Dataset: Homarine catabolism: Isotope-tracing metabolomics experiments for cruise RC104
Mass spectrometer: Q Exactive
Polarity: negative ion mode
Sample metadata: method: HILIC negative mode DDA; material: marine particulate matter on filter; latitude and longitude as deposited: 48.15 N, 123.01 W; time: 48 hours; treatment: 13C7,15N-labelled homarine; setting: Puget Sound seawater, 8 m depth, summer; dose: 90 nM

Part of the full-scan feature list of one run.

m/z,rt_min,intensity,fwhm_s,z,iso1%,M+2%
164.8383,9.86,5.8e4,12,-,-,-
136.0503,9.86,5.3e4,11,-,-,-
122.0346,9.86,5.3e4,19,-,-,-
131.0350,9.86,4.8e4,12,-,-,-
140.8712,9.86,4.5e4,45,-,-,-
211.2788,9.86,3.7e4,24,-,-,-
93.0080,9.86,3.4e4,14,-,-,-
171.8296,9.86,3.0e4,24,-,-,-
66.0084,9.86,2.5e4,10,-,-,-
76.9576,9.86,2.3e4,41,-,-,-
152.0011,9.86,1.8e4,23,-,-,-
172.0617,9.86,1.6e4,16,-,-,-
224.8112,9.86,1.4e4,9,-,-,-
108.0553,9.86,1.2e4,8,-,-,-
100.0390,9.86,1.2e4,7,-,-,-
210.9309,9.89,4.2e4,41,-,-,-
258.9206,9.89,3.5e4,22,-,-,-
214.8584,9.89,1.5e4,19,-,-,-
175.0714,9.89,1.4e4,16,-,-,-
330.9183,9.91,4.8e4,33,1,26,38
107.0430,9.91,4.6e4,13,-,-,-
138.8589,9.91,2.2e4,39,-,-,-
160.9049,9.91,2.0e4,21,-,-,-
118.8892,9.91,1.9e4,36,-,-,-
95.9563,9.91,1.5e4,25,-,-,-
188.8181,9.91,1.4e4,23,-,-,-
137.9437,9.91,1.4e4,14,-,-,-
199.1694,9.91,1.4e4,13,-,-,-
168.0325,9.91,1.2e4,13,-,-,-
145.0508,9.93,9.3e4,5,-,-,-
148.0504,9.93,5.2e4,14,-,-,-
130.0398,9.93,5.2e4,10,-,-,-
163.0614,9.93,4.4e4,18,-,-,-
171.0666,9.93,4.3e4,6,-,-,-
157.0509,9.93,4.1e4,9,-,-,-
253.0923,9.93,4.0e4,14,-,-,-
90.0084,9.93,3.4e4,20,-,-,-
214.9444,9.93,3.3e4,20,-,-,-
186.0775,9.93,3.0e4,26,-,-,-
175.0615,9.93,2.5e4,22,-,-,-
210.9411,9.93,2.4e4,31,-,-,-
196.0639,9.93,2.4e4,27,-,-,-
96.0553,9.93,2.1e4,22,-,-,-
144.0555,9.93,2.0e4,16,-,-,-
116.0240,9.93,1.8e4,27,-,-,-
335.0165,9.93,1.7e4,19,-,-,-
161.0449,9.93,1.4e4,13,-,-,-
101.0230,9.93,1.3e4,30,-,-,-
136.8619,9.95,7.4e4,53,-,-,-
171.8310,9.95,5.2e4,14,-,-,-
328.1680,9.95,2.0e4,81,-,-,-
96.9859,9.95,1.4e4,15,-,-,-
171.1380,9.95,1.2e4,18,-,-,-
141.0657,9.97,2.8e4,28,-,-,-
173.8280,9.97,1.9e4,45,-,-,-
157.0050,9.97,1.7e4,49,-,-,-
61.0028,9.97,1.4e4,64,-,-,-
156.9966,9.98,7.5e4,42,-,-,-
212.9472,9.98,6.5e4,29,-,-,-
162.8413,9.98,5.3e4,20,-,-,-
96.9759,9.98,5.2e4,15,-,-,-
180.0656,9.98,5.1e4,29,-,-,-
188.8469,9.98,1.7e4,21,-,-,-
202.0726,9.98,1.4e4,19,-,-,-
209.9333,9.98,1.3e4,45,-,-,-
150.8855,9.98,1.2e4,19,-,-,-
246.0567,10.00,7.6e4,79,-,-,-
202.0398,10.00,2.0e4,15,-,-,-
180.8585,10.00,1.6e4,12,-,-,-
246.9181,10.00,1.4e4,23,-,-,-
224.8113,10.00,1.2e4,9,-,-,-
145.0508,10.02,7.2e4,7,-,-,-
217.0291,10.02,4.1e4,20,-,-,-
157.0508,10.02,3.7e4,5,-,-,-
162.0661,10.02,1.8e4,24,-,-,-
146.0711,10.02,1.2e4,15,-,-,-
116.0025,10.05,3.2e4,14,-,-,-
204.0368,10.05,1.8e4,11,-,-,-
166.0629,10.05,1.5e4,9,-,-,-
132.0653,10.07,7.1e4,34,-,-,-
166.8335,10.07,2.3e4,17,-,-,-
161.0768,10.09,1.8e4,10,-,-,-
172.0273,10.09,1.7e4,19,-,-,-
110.8976,10.11,3.2e4,29,-,-,-
216.0982,10.11,2.4e4,59,-,-,-
190.8157,10.14,1.3e4,6,-,-,-
96.9207,10.16,1.0e5,20,-,-,-
116.0025,10.16,4.7e4,6,-,-,-
232.9240,10.16,2.4e4,37,-,-,-
61.1153,10.16,2.2e4,10,-,-,-
152.8824,10.16,1.6e4,9,-,-,-
168.8310,10.16,1.3e4,8,-,-,-
153.8674,10.16,1.3e4,11,-,-,-
108.9006,10.18,5.9e4,85,-,-,-
156.9898,10.18,5.6e4,18,-,-,-
252.9411,10.18,3.3e4,34,-,-,-
211.2789,10.18,2.0e4,29,-,-,-
96.7222,10.18,1.7e4,13,-,-,-
214.8583,10.18,1.4e4,12,-,-,-
146.0811,10.18,1.4e4,8,-,-,-
